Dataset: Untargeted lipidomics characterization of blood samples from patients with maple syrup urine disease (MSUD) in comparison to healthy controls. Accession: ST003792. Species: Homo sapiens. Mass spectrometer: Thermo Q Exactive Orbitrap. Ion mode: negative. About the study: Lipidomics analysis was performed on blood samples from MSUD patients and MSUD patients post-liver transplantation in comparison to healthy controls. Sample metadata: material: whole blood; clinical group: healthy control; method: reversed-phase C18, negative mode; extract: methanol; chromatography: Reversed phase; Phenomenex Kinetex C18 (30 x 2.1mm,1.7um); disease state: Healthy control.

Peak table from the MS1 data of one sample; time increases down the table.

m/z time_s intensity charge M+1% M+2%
201.0211 26 2.3e4 - - -
285.2074 26 2.5e4 - - -
178.9774 26 1.4e4 - - -
397.2057 27 1.7e5 1 22 -
167.1068 27 1.1e5 - - -
293.1761 27 3.1e4 - - -
572.2636 27 3.0e4 - - -
160.0606 27 1.4e4 - - -
369.1744 27 2.6e5 1 23 -
548.2636 27 1.9e5 1 28 -
449.1952 27 4.8e4 - - -
650.3320 27 4.3e4 - - -
672.3187 27 4.2e4 - - -
354.0617 27 2.4e4 - - -
611.2517 27 2.1e4 - - -
201.1490 27 1.9e4 - - -
253.0831 27 1.8e4 - - -
259.1555 27 1.5e4 - - -
333.2076 28 2.6e4 - - -
186.1128 28 1.4e4 - - -
209.1291 28 4.1e4 - - -
225.1491 28 2.6e4 - - -
229.1190 28 1.4e4 - - -
227.1399 28 1.4e4 - - -
578.3106 28 1.3e4 - - -
313.1198 28 1.3e4 - - -
309.2075 29 1.4e5 1 20 -
161.0824 29 1.7e4 - - -
191.0820 29 1.6e4 - - -
266.1515 29 1.5e4 - - -
173.0923 29 1.3e4 - - -
187.0615 29 1.3e4 - - -
285.9896 29 1.4e4 - - -
138.0185 29 1.1e4 - - -
379.2494 29 4.3e4 - - -
217.0295 29 3.1e4 - - -
134.8636 29 2.0e4 - - -
128.0704 29 1.5e4 - - -
355.2494 29 1.3e4 - - -
132.8666 30 2.8e4 - - -
467.3016 30 2.8e4 - - -
505.2575 30 2.2e4 - - -
159.8929 30 1.9e4 - - -
391.2859 30 1.9e4 - - -
238.1562 30 1.6e4 - - -
399.2214 30 1.3e4 - - -
165.0741 30 1.3e4 - - -
630.3073 31 1.5e5 1 32 -
319.0084 31 2.7e4 - - -
269.0880 31 2.5e4 - - -
156.8938 31 1.7e4 - - -
540.2391 31 1.5e4 - - -
403.1889 31 1.3e4 - - -
349.0059 31 1.2e4 - - -
158.8922 31 1.1e4 - - -
673.1875 31 6.9e4 1 40 -
277.0738 31 1.3e4 - - -
353.2338 31 1.8e5 1 25 -
652.3477 31 2.7e4 - - -
263.1057 31 1.3e4 - - -
427.2340 32 1.3e5 1 25 -
149.0473 32 4.9e4 - - -
574.2793 32 4.0e4 1 33 -
577.2982 32 1.7e4 - - -
507.2237 32 1.5e4 - - -
576.2593 32 1.2e4 - - -
195.1385 32 1.1e4 - - -
169.1225 32 7.0e4 - - -
377.2337 32 3.8e4 - - -
193.1228 32 2.3e4 - - -
297.2073 32 1.7e4 - - -
215.1286 32 1.1e4 - - -
245.1549 32 1.0e4 - - -
313.2389 33 9.7e4 1 21 -
318.9804 33 4.4e4 - - -
717.3150 33 2.0e4 - - -
241.0722 33 2.0e4 - - -
158.0813 33 1.9e4 - - -
362.9703 33 1.9e4 - - -
321.2075 33 1.2e4 - - -
327.2544 33 1.1e4 - - -
327.1355 33 3.5e4 - - -
328.2367 33 1.1e4 - - -
336.2267 34 1.7e4 - - -
305.1977 34 9.3e3 - - -
181.1226 34 9.0e3 - - -
246.1248 34 8.3e3 - - -
448.3073 34 2.6e5 1 32 5
546.2843 34 1.3e4 - - -
281.2406 34 1.0e4 - - -
158.1258 35 3.0e4 - - -
212.1289 35 1.5e4 - - -
184.9849 35 1.0e4 - - -
241.1445 35 9.1e3 - - -
335.2233 35 6.8e4 - - -
395.1902 35 3.0e4 - - -
510.2847 35 1.4e4 - - -
208.9498 35 8.8e3 - - -
130.0578 35 8.2e3 - - -
443.2655 35 1.1e4 - - -
